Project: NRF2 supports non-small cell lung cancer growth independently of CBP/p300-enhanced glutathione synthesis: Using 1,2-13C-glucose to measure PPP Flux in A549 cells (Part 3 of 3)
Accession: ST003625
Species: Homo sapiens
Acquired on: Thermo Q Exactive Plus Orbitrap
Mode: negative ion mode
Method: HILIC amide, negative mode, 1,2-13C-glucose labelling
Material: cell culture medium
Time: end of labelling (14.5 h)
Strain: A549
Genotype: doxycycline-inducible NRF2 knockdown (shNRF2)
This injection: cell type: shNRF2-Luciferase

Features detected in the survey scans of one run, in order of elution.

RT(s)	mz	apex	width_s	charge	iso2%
149	116.933	2.5e5	3	-	-
149	60.014	9.5e4	2	-	-
149	127.000	8.8e5	2	-	-
149	248.994	9.1e4	11	-	-
149	162.939	8.3e4	7	-	-
150	116.971	1.4e5	7	-	-
150	127.000	9.0e5	1	1	-
150	116.933	2.3e5	5	-	-
150	173.045	1.4e5	4	-	-
150	226.083	1.1e5	4	-	-
151	179.037	8.1e5	16	-	-
151	125.899	1.2e5	5	-	-
151	91.029	5.8e5	4	-	-
151	249.100	3.6e5	5	-	-
151	187.061	3.2e5	3	-	-
152	119.016	1.0e6	4	-	-
152	127.000	9.6e5	2	-	-
153	127.000	9.4e5	1	-	-
153	153.030	1.3e5	44	-	-
154	248.846	3.2e5	6	-	-
154	119.016	1.1e6	4	-	-
154	117.928	5.6e5	13	-	-
154	143.020	7.2e4	9	-	-
154	66.017	1.8e5	19	-	-
154	173.081	9.2e4	5	-	-
155	248.952	8.1e4	6	-	-
156	157.036	8.1e5	4	1	-
156	357.062	2.3e5	3	1	-
156	116.933	2.1e5	3	-	-
156	220.032	1.1e5	4	-	-
156	178.026	7.6e4	3	-	-
156	61.019	1.6e5	2	-	-
157	215.023	5.9e5	4	-	-
157	242.043	3.6e5	22	-	-
157	249.100	3.1e5	5	-	-
157	114.030	7.4e4	4	-	-
157	181.071	1.6e5	4	-	-
157	173.045	1.2e5	5	-	-
157	98.023	6.9e5	2	-	-
157	131.025	1.2e5	3	-	-
157	91.029	6.2e5	15	-	-
157	217.020	1.8e5	4	-	-
158	179.046	1.1e5	4	-	-
158	212.928	7.1e4	3	-	-
158	229.144	7.5e4	5	-	-
158	121.049	7.1e4	3	-	-
158	119.016	1.1e6	1	-	-
158	125.899	1.4e5	3	-	-
158	116.971	1.2e5	6	-	-
159	60.001	1.5e5	4	-	-
159	106.040	1.5e5	19	-	-
159	131.070	1.1e5	5	-	-
159	133.049	1.0e5	3	-	-
159	127.000	1.1e6	4	-	-
159	248.846	3.2e5	5	-	-
159	148.906	7.4e4	11	-	-
159	136.060	5.3e5	3	-	-
159	300.182	2.8e5	3	1	-
159	137.986	1.1e5	2	-	-
159	298.060	9.4e4	56	-	-
159	216.070	9.3e4	5	-	-
160	187.061	1.3e5	4	-	-
160	179.037	8.2e5	5	-	-
160	171.077	1.4e5	10	-	-
160	215.067	7.2e5	10	-	-
160	125.899	1.1e5	2	-	-
161	125.042	1.6e5	19	-	-
161	155.009	7.6e4	3	-	-
162	125.899	1.1e5	2	-	-
162	248.952	7.0e4	6	-	-
162	298.070	2.0e5	6	-	-
163	151.025	6.0e5	3	1	-
163	325.089	4.8e5	6	1	-
163	248.843	1.9e5	2	-	-
163	60.001	1.0e5	2	-	-
163	125.899	8.9e4	2	-	-
163	214.021	9.4e4	3	-	-
163	300.067	9.1e4	7	-	-
163	116.933	2.3e5	2	-	-
164	60.001	1.3e5	3	-	-
164	127.000	1.1e6	2	-	-
164	119.016	1.2e6	8	-	-
164	179.037	7.6e5	2	-	-
164	286.912	3.2e5	56	-	-
164	116.971	1.2e5	8	-	-
165	189.040	1.2e5	2	-	-
165	233.924	7.3e4	7	-	-
165	172.097	2.4e5	3	-	-
165	60.031	1.6e5	8	-	-
165	96.008	1.1e5	6	-	-
166	249.100	2.9e5	9	-	-
166	288.909	1.6e5	50	-	-
167	125.899	1.4e5	3	-	-
168	140.985	5.9e5	5	-	-
168	100.932	4.0e5	3	-	-
168	225.113	3.7e5	4	1	-
168	248.846	2.7e5	7	-	-
168	105.018	1.3e5	3	-	-
168	142.974	1.3e5	14	-	-
168	61.020	1.2e5	1	-	-
168	187.009	1.1e5	5	-	-
168	188.971	3.1e5	3	-	-
168	165.022	1.6e5	6	-	-
168	144.922	1.0e5	3	-	-
168	91.002	1.2e5	3	-	-
168	86.023	1.1e5	14	-	-
168	112.984	6.2e5	84	-	-
168	103.039	2.9e5	3	-	-
168	61.019	1.5e5	5	-	-
168	116.971	1.3e5	2	-	-
169	95.975	9.0e4	3	-	-
169	89.023	6.6e5	1	-	-
169	249.102	2.7e5	3	-	-
169	60.031	1.5e5	2	-	-
169	134.894	4.2e5	31	-	-
170	127.000	1.2e6	5	-	-
170	119.016	1.2e6	4	-	-
170	61.019	1.9e5	4	-	-
170	217.071	9.2e4	2	-	-
171	130.050	2.5e5	2	-	-
171	90.046	1.2e5	2	-	-
171	309.033	1.1e5	2	-	-
171	99.007	1.0e5	7	-	-
171	136.025	9.5e4	4	-	-
171	220.045	9.1e4	3	-	-
171	132.057	7.9e5	2	-	-
171	133.060	7.2e5	2	-	-
171	134.063	5.7e5	2	-	-
171	249.097	2.0e5	1	-	-
171	88.039	1.6e5	2	-	-
171	125.899	1.4e5	4	-	-
171	116.034	9.4e4	3	-	-
171	95.980	6.9e4	16	-	-
172	188.981	1.1e5	1	-	-
172	119.016	1.2e6	3	-	-
172	249.099	2.8e5	5	-	-
172	129.029	1.9e5	10	-	-
173	135.067	9.9e5	1	-	-
173	354.086	1.2e5	58	-	-
173	174.001	1.6e5	13	-	-
173	144.029	2.2e5	14	-	-
173	189.048	8.5e4	6	-	-
174	119.016	1.1e6	2	-	-
174	203.044	2.0e5	10	-	-
174	116.971	1.1e5	5	-	-
175	248.844	2.6e5	4	-	-
175	125.899	1.7e5	8	-	-
175	249.020	8.7e4	12	-	-
175	227.059	7.3e4	12	-	-
175	119.016	1.1e6	2	-	-
175	123.901	4.2e5	17	-	-
176	146.982	1.1e5	8	-	-
176	159.102	7.2e4	25	-	-
176	105.045	7.0e4	12	-	-
176	201.037	2.2e5	9	-	-
176	248.849	1.7e5	1	-	-
176	187.041	9.5e4	8	-	-
177	171.027	3.0e5	16	-	-
177	171.946	2.3e5	16	-	-
177	264.996	7.9e4	14	-	-
177	92.033	2.6e5	8	-	-
177	61.019	1.7e5	5	-	-
177	215.128	1.2e5	3	-	-
177	371.104	7.0e4	3	-	-
177	218.103	4.6e5	2	1	-
177	145.050	1.7e5	9	-	-
177	281.099	1.7e5	3	-	-
177	60.001	1.6e5	3	-	-
177	185.012	8.8e4	9	-	-
178	61.019	1.4e5	2	-	-
178	248.956	1.3e5	6	-	-
178	183.015	3.0e5	2	-	-
179	289.102	6.8e5	2	1	-
179	173.033	1.8e5	17	-	-
179	328.071	1.2e5	32	-	-
179	122.024	7.1e4	9	-	-
179	249.101	2.5e5	4	-	-
179	333.091	1.9e5	2	-	-
179	173.953	1.2e5	10	-	-
179	129.018	9.3e4	6	-	-
179	211.170	8.7e4	3	-	-
179	248.990	1.2e5	9	-	-
180	307.112	3.0e5	3	1	-
180	116.933	2.8e5	2	-	-
180	126.904	1.8e5	77	-	-
180	248.842	1.4e5	3	-	-
180	93.034	7.5e4	12	-	-
181	130.991	5.4e5	21	-	-
181	116.971	9.9e4	5	-	-
181	247.013	1.9e5	13	-	-
181	262.990	1.5e5	15	-	-
181	121.040	8.4e4	2	-	-
181	129.018	8.4e4	3	-	-
181	88.996	1.3e5	4	-	-
182	248.952	7.8e4	3	-	-
183	249.097	2.0e5	2	-	-
183	156.048	1.1e5	2	-	-
183	95.979	8.8e4	2	-	-
183	159.058	3.9e5	2	-	-
183	125.899	1.8e5	5	-	-
